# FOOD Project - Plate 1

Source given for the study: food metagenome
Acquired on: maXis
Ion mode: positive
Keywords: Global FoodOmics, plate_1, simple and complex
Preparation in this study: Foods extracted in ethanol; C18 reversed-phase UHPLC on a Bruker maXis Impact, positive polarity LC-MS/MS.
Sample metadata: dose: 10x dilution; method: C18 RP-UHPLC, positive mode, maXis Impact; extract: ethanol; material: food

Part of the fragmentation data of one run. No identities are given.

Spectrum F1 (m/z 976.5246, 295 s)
dominant (> 30 %): m/z 136.077,217.137,227.107,235.147,245.132,263.143,340.166,475.228,709.712,710.048
intermediate (5–30 %): m/z 70.067,226.121,326.177,360.197,453.252,700.370,700.873,710.381

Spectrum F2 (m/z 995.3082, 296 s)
dominant (> 30 %): m/z 213.163,227.106,249.130,296.201,326.176,455.270,475.229,583.332,584.334,638.360
intermediate (5–30 %): m/z 136.077,197.131,199.110,342.186,476.231,908.502,944.523,945.025

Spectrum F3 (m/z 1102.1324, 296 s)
dominant (> 30 %): m/z 227.106,326.176,475.228,583.332,1057.553
intermediate (5–30 %): m/z 199.110,249.130,327.178,342.185,455.271,476.232,477.229,584.334,603.289,751.445,1046.639,1058.557,1059.558

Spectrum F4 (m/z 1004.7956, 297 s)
dominant (> 30 %): m/z 136.077,185.167,213.163,340.166,475.229
intermediate (5–30 %): m/z 86.097,217.137,227.106,245.132,326.176,376.228,453.252,583.332,638.360,709.711,710.044,710.382,1004.800

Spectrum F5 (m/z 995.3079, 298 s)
dominant (> 30 %): m/z 213.162,227.105,326.176,455.270,475.228,583.332,584.334,638.359
intermediate (5–30 %): m/z 136.077,185.167,197.131,199.111,249.130,296.201,342.186,476.233,620.350,945.027

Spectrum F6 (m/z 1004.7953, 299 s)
dominant (> 30 %): m/z 136.077,185.167,213.162,217.136,340.166,475.228
intermediate (5–30 %): m/z 226.121,227.104,245.131,296.200,326.175,376.227,453.252,583.331,620.350,710.046,945.025,1004.800

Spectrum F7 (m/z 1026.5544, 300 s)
dominant (> 30 %): m/z 173.130,201.126,300.196
intermediate (5–30 %): m/z 136.077,202.130,213.163,217.136,226.123,227.105,245.133,301.199,326.176,340.166,453.253,463.262,475.227,583.330,710.046

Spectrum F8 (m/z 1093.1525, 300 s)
dominant (> 30 %): m/z 227.105,326.176,457.272,583.332,1039.596
intermediate (5–30 %): m/z 120.082,136.077,197.130,231.172,327.179,410.211,455.273,458.273,527.288,584.334,585.334,640.372,1040.603

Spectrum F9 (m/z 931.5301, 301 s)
dominant (> 30 %): m/z 70.066,86.098,120.082,136.077,143.120,169.136,171.116,197.132,211.147,231.173,233.132,261.127,292.133,421.178,441.312,613.811,649.333,649.836

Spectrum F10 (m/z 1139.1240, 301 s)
dominant (> 30 %): m/z 120.083,173.131,201.126,323.176,392.198,410.209,491.269,640.376,641.376,673.351,840.492
intermediate (5–30 %): m/z 219.138,296.165,302.174,395.233,481.287,509.278,526.277

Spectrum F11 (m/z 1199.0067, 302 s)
dominant (> 30 %): m/z 245.117,344.187,583.331
intermediate (5–30 %): m/z 227.106,246.120,326.176,340.166,342.186,455.271,584.335,638.334,639.336,827.443,828.444,882.455,883.458,926.512,1032.625

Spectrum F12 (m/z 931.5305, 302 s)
dominant (> 30 %): m/z 86.097,136.077,143.120,169.136,171.115,197.130,211.148,231.174,233.131,245.117,261.127,292.133,441.313,649.334,649.833,722.865,779.410
intermediate (5–30 %): m/z 258.111
